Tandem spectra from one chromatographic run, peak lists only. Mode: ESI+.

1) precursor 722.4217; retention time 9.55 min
abundant	722.422
low abundance	133.075,674.057,439.241,668.387,593.335,720.919,446.254,419.224,463.250,410.223,468.258,719.726,283.152,719.398,391.202,720.066,305.129,377.189,711.393,508.268,668.046,144.066,509.246,205.130

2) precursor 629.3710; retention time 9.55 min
abundant	629.368
less abundant	627.853,389.217
low abundance	435.217,621.371,447.256,627.017,177.101,627.355,507.269,409.226,118.085,115.066,255.138,325.199,433.241,505.291,467.257,175.117,535.312,157.089,239.126,468.257,345.185,438.243,610.353

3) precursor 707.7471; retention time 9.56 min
abundant	707.748
low abundance	659.381,704.718,659.050,115.067,117.082,705.069,705.394,688.066,133.077,405.211,475.772,151.084,659.716,447.256,305.131,519.282,639.344,99.074,651.389,688.095,526.312,681.383,407.149,697.387,391.193,147.096,285.149,197.097

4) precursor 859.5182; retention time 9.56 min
abundant	859.518
low abundance	815.807,800.132,117.082,800.795,815.147,175.118,814.793,800.450,815.476,815.133,722.417,505.291,796.462,767.449,389.229,621.362,801.133,117.049,313.176,535.306,707.740,856.305,766.432,101.050,722.129,737.409,115.067,789.653,191.119,215.120,506.305,673.700,693.010,429.245,491.298

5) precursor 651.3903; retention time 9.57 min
abundant	117.083,629.363,363.173,629.707,483.264,367.189,342.185,447.258,649.696,409.236,630.035,505.297,425.223,373.195,454.248,621.365,305.133,627.341,389.220,537.281,351.198,461.262,157.109,563.331,454.745,617.112,144.066,512.281,649.364,409.741,595.322,467.775,419.187,448.257,483.770
less abundant	175.118

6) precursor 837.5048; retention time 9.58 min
abundant	837.505
low abundance	785.787,117.082,815.147,215.131,447.254,389.219,607.356,781.480,814.802,375.204,815.480,233.157,786.136,491.278,549.314,505.289,313.169,785.449,433.247,186.110,815.802,157.090,665.394,835.134,583.832,737.434,679.404,723.419,724.449,492.287,621.377

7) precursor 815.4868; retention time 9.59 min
abundant	815.491
low abundance	117.082,755.419,157.111,563.334,795.472,175.119,722.780,99.071,771.465,115.065,679.402,505.298,796.471,446.246,476.246,737.442,157.091,677.370,737.764,389.222,622.377,722.078,621.369,762.447,445.238,637.839,766.794,761.088,87.036,772.427

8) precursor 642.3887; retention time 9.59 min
abundant	389.218,639.039,117.082,403.208,639.701,448.255,639.361,621.366,331.183,551.296,639.610,377.181,493.262,505.294,447.258,375.198,371.212,461.260,374.701,490.266,503.285,563.333,99.073,233.152,373.196,186.110,432.229,313.169,351.182,409.230,388.210,467.275,489.261

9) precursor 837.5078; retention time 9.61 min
abundant	837.506
low abundance	786.122,785.791,785.464,505.296,447.257,389.225,607.352,433.243,175.119,561.322,179.098,208.121,467.282,723.430,781.462,621.363,834.812,409.739,491.277,563.329,737.440,117.083,738.448,815.161,608.356,771.114,390.221,554.850,375.205,87.037,604.359,429.749,665.392,786.821

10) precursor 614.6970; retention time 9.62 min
abundant	614.695
low abundance	389.222,505.299,447.258,475.268,117.081,347.174,417.227,313.172,419.225,87.036,564.335,361.193,431.232,379.204,549.324,433.241,565.312,390.223,532.807,595.084

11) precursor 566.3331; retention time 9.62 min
abundant	566.334
less abundant	115.064,158.950,380.216
low abundance	423.314,562.315,451.262,461.243,184.877,462.227,127.021,447.257,505.282,152.036,244.151,460.267,561.297,561.377,344.690,549.310,563.330,233.158,324.167,479.306,546.309

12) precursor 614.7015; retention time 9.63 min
abundant	614.701
low abundance	447.261,405.215,505.301,117.082,389.225,417.233,463.262,445.247,595.333,115.068,579.324,233.156,449.236,549.325,359.197,191.116,504.295,417.742,108.079,331.187,448.267,563.338

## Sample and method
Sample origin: Mus musculus
Mass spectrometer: maXis
Treatment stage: Pre-treatment
Method: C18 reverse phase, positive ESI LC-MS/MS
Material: feces
Treatment: 2FL in drinking water
Time: d1 before treatment
Keywords: Metabolomics
Repository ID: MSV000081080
